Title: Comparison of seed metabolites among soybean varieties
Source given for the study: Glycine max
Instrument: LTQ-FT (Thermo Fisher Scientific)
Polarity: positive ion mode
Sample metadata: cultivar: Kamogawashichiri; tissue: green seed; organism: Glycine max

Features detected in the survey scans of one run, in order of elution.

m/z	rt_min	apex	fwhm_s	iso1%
1331.593	24.23	9.6e3	14	67
666.300	24.28	2.7e4	14	66
1307.631	24.28	1.6e4	8	55
537.125	24.55	1.1e4	13	-
554.151	24.55	7.2e3	13	-
706.322	24.63	1.3e4	10	-
235.181	24.81	1.2e4	10	-
1091.564	24.85	5.5e4	15	58
524.140	24.89	1.8e4	15	16
507.113	24.89	1.4e4	13	39
1289.619	25.07	2.1e4	11	78
645.313	25.07	1.9e4	11	90
1191.581	25.29	1.1e4	11	56
1075.570	25.34	2.6e4	14	67
235.182	25.48	9.7e3	11	-
1395.647	25.57	1.7e4	14	90
698.325	25.57	1.1e4	14	66
929.511	25.61	1.4e4	11	47
1107.561	25.61	9.7e3	25	63
380.032	25.61	9.5e3	169	23
975.518	25.61	7.8e3	14	54
235.180	25.66	1.5e4	25	-
727.328	25.88	2.1e5	11	75
727.346	25.88	2.8e4	11	76
1453.652	25.88	1.9e4	11	70
235.181	25.88	1.4e4	11	17
735.842	25.88	8.1e3	11	-
363.665	25.88	7.3e3	11	-
698.325	26.07	3.1e4	11	57
1395.645	26.07	2.2e4	11	85
975.517	26.07	1.5e4	11	58
719.331	26.17	3.7e4	11	71
1107.516	26.17	3.3e4	11	81
929.511	26.17	8.6e3	11	-
666.318	26.26	2.1e4	11	63
899.501	26.26	8.0e3	11	-
810.416	26.35	1.8e4	240	79
265.143	26.44	1.3e4	11	-
1379.650	26.44	8.1e3	11	-
690.327	26.44	7.7e3	11	70
1231.612	26.61	3.7e4	11	64
616.310	26.61	2.1e4	11	69
610.284	26.61	7.7e3	270	-
975.518	26.70	1.8e4	11	60
665.310	26.79	8.6e3	11	95
1233.591	26.83	1.3e4	16	74
646.303	26.88	1.7e4	10	87
235.181	27.00	1.2e4	10	-
659.310	27.09	2.1e4	13	86
1317.616	27.09	2.0e4	10	95
235.181	27.17	1.2e4	10	-
380.032	27.25	1.1e4	119	-
811.419	27.29	7.1e3	238	-
1233.592	27.34	3.2e4	10	76
617.299	27.34	1.5e4	10	61
1159.574	27.34	1.2e4	8	124
813.463	27.34	7.5e3	10	-
1085.555	27.38	5.7e4	12	59
496.339	27.38	2.3e4	87	-
1085.521	27.38	9.9e3	12	64
378.035	27.42	1.4e4	280	25
497.343	27.50	1.7e4	84	-
719.331	27.58	4.2e4	22	32
1437.660	27.66	7.0e4	15	92
1438.163	27.66	5.5e4	15	117
1438.420	27.66	1.1e4	10	-
1437.599	27.66	1.0e4	15	91
1437.807	27.66	1.0e4	15	98
1437.515	27.66	9.6e3	15	80
1438.021	27.66	7.0e3	15	110
719.833	27.74	3.3e4	22	13
975.518	27.74	2.2e4	20	56
1423.155	27.74	1.0e4	8	-
1423.658	27.74	8.1e3	8	-
235.180	27.87	1.4e4	17	19
1171.554	27.87	7.2e3	7	-
1055.544	27.91	1.5e4	12	50
235.181	27.95	1.3e4	10	-
1421.662	28.08	5.1e4	10	83
1422.164	28.08	2.9e4	10	144
711.334	28.08	2.7e4	15	60
959.522	28.08	1.5e4	13	60
1414.654	28.08	1.2e4	18	124
1421.599	28.08	9.2e3	10	101
704.326	28.12	1.0e4	10	54
1407.652	28.12	7.9e3	15	69
1252.601	28.16	1.2e4	10	126
1083.539	28.24	6.5e4	12	62
1083.506	28.24	1.0e4	10	64
235.180	28.28	1.4e4	26	-
235.181	28.37	1.2e4	10	-
687.323	28.41	5.1e4	13	68
1373.641	28.41	2.7e4	11	84
1099.535	28.46	1.3e4	13	55
810.917	28.55	1.4e4	285	-
524.372	28.63	2.2e4	152	-
1391.651	28.68	1.2e4	11	105
696.328	28.68	1.1e4	13	80
235.180	28.72	1.3e4	50	-
1087.570	28.77	3.2e4	13	60
1053.528	28.81	2.5e4	11	61
1083.539	28.90	3.5e4	11	60
1029.528	28.90	8.7e3	8	-
1245.594	29.03	2.8e4	11	88
1113.549	29.03	1.1e4	11	60
1261.100	29.08	9.7e3	8	78
1275.604	29.21	1.3e5	10	84
1276.105	29.21	1.0e5	10	113
813.464	29.21	1.8e4	16	38
1275.383	29.21	8.7e3	13	147
945.507	29.21	7.7e3	16	41
1276.385	29.21	7.5e3	13	142
638.305	29.25	2.4e4	19	42
380.032	29.34	9.6e3	39	-
235.180	29.60	1.5e4	47	-
1061.553	29.60	1.0e4	11	-
1245.593	29.69	8.7e4	13	80
1246.095	29.69	5.5e4	11	127
783.453	29.69	1.9e4	11	65
623.300	29.69	1.8e4	13	102
1254.106	29.69	1.7e4	11	104
1245.489	29.69	1.1e4	11	73
1262.619	29.69	7.6e3	13	74
378.035	29.74	1.3e4	159	-
959.522	29.83	5.2e4	11	66
1053.528	29.83	9.5e3	11	49
959.461	29.83	7.6e3	11	55
1073.554	30.13	2.4e4	13	65
1045.557	30.18	1.1e5	13	62
1045.486	30.18	1.8e4	13	57
522.762	30.18	7.0e3	11	56
913.517	30.31	1.3e4	11	-
635.416	30.31	1.3e4	11	13
930.541	30.31	7.7e3	11	-
235.180	30.44	1.5e4	25	-
471.757	30.52	1.5e4	16	52
471.749	30.52	1.5e4	16	52
943.525	30.55	2.8e5	16	56
378.035	30.55	1.4e4	40	-
471.765	30.55	1.0e4	11	38
1131.560	30.75	8.1e3	11	67
811.419	30.75	7.4e3	255	-
1118.723	30.89	1.6e4	302	-
235.180	30.89	1.5e4	45	9
1139.653	30.89	7.7e3	80	62
1045.559	30.97	1.3e4	21	63
810.416	31.06	1.7e4	290	-
609.281	31.16	3.1e4	233	-
1015.548	31.16	3.1e4	14	49
1029.528	31.25	3.3e4	14	59
913.516	31.51	6.9e4	12	39
899.500	31.55	1.3e4	13	48
646.109	31.58	1.4e4	18	40
270.084	31.62	3.5e4	15	8
269.084	31.62	1.9e4	15	19
269.077	31.62	1.5e4	15	-
269.086	31.62	1.1e4	17	14
134.539	31.62	8.6e3	7	-
269.080	31.66	1.2e5	15	5
537.155	31.66	7.2e4	11	31
269.076	31.66	2.4e4	15	22
877.356	31.66	1.7e4	17	45
269.071	31.66	1.6e4	15	11
537.135	31.66	1.1e4	11	32
537.166	31.66	1.0e4	11	34
134.539	31.66	8.4e3	9	-
1123.677	31.66	7.0e3	40	79
584.359	31.69	1.8e4	11	-
1029.528	31.73	1.2e4	11	52
941.510	31.95	2.9e4	11	53
1085.470	31.99	2.0e4	13	73
542.759	31.99	1.3e4	13	55
542.768	31.99	1.2e4	18	55
1085.552	32.03	2.1e5	18	61
797.468	32.03	5.2e4	13	41
376.038	32.03	1.9e4	239	-
378.035	32.03	1.6e4	316	-
542.779	32.03	7.4e3	11	55
235.180	32.13	1.5e4	17	19
1119.727	32.13	9.7e3	302	-
714.552	32.30	1.5e4	65	56
883.469	32.30	7.0e3	11	-
235.180	32.35	1.5e4	36	-
1117.580	32.40	3.2e4	14	52
1039.547	32.49	5.9e4	14	100
907.506	32.49	2.0e4	19	55
1040.074	32.49	1.2e4	11	98
1039.476	32.49	1.0e4	14	101
743.437	32.49	9.2e3	19	55
1039.404	32.49	8.8e3	14	104
1039.601	32.49	7.5e3	17	114
1039.442	32.49	7.4e3	14	116
761.449	32.54	1.3e4	19	67
893.490	32.54	1.2e4	14	43
1055.540	32.63	1.5e4	10	58
1054.554	32.63	1.2e4	13	103
1070.412	32.71	1.4e4	24	-
1102.700	32.71	1.2e4	128	39
1069.485	32.74	3.6e4	24	57
1069.626	32.74	3.5e4	22	-
